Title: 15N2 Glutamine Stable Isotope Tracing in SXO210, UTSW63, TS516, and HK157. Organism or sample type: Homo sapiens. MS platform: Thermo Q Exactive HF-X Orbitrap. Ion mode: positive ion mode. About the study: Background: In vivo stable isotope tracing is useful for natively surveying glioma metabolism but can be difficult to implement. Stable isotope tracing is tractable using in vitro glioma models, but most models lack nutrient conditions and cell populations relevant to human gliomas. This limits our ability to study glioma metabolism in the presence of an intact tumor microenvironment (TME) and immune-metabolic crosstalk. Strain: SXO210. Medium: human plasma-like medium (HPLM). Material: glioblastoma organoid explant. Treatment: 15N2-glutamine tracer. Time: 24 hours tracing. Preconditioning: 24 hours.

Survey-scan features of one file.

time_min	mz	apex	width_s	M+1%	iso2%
8.53	148.075	8.9e4	7	-	-
8.53	81.070	8.6e4	16	-	-
8.53	82.065	7.9e4	9	-	-
8.53	239.105	6.3e4	25	-	-
8.53	381.077	5.8e4	9	-	-
8.53	74.061	5.3e4	32	-	-
8.53	246.155	3.8e4	13	-	-
8.53	459.348	3.1e4	14	-	-
8.55	162.037	1.1e5	11	-	-
8.55	117.102	1.0e5	9	-	-
8.55	159.112	6.5e4	39	-	-
8.55	118.083	6.0e4	23	-	-
8.55	122.071	5.3e4	40	-	-
8.55	110.060	5.2e4	21	-	-
8.55	151.096	4.4e4	23	-	-
8.55	103.955	4.0e4	25	-	-
8.57	184.057	1.5e5	7	-	-
8.57	222.083	6.3e4	20	-	-
8.57	142.097	6.3e4	9	-	-
8.57	313.112	4.9e4	33	-	-
8.57	208.117	4.8e4	42	-	-
8.57	244.931	4.3e4	10	-	-
8.57	77.856	4.2e4	8	-	-
8.59	204.086	5.2e5	9	-	-
8.59	124.087	5.1e5	9	-	-
8.59	85.041	3.4e5	5	-	-
8.59	226.067	2.1e5	8	-	-
8.59	206.039	1.7e5	9	-	-
8.59	145.062	1.6e5	5	-	-
8.59	346.330	1.4e5	64	-	-
8.59	200.031	1.4e5	5	-	-
8.59	187.107	1.4e5	29	-	-
8.59	242.041	1.1e5	8	-	-
8.59	212.038	8.2e4	18	-	-
8.59	300.469	7.4e4	36	-	-
8.59	130.159	6.9e4	36	-	-
8.59	245.113	5.9e4	17	-	-
8.59	391.283	5.2e4	36	-	-
8.59	400.885	5.1e4	29	-	-
8.59	166.086	3.8e4	11	-	-
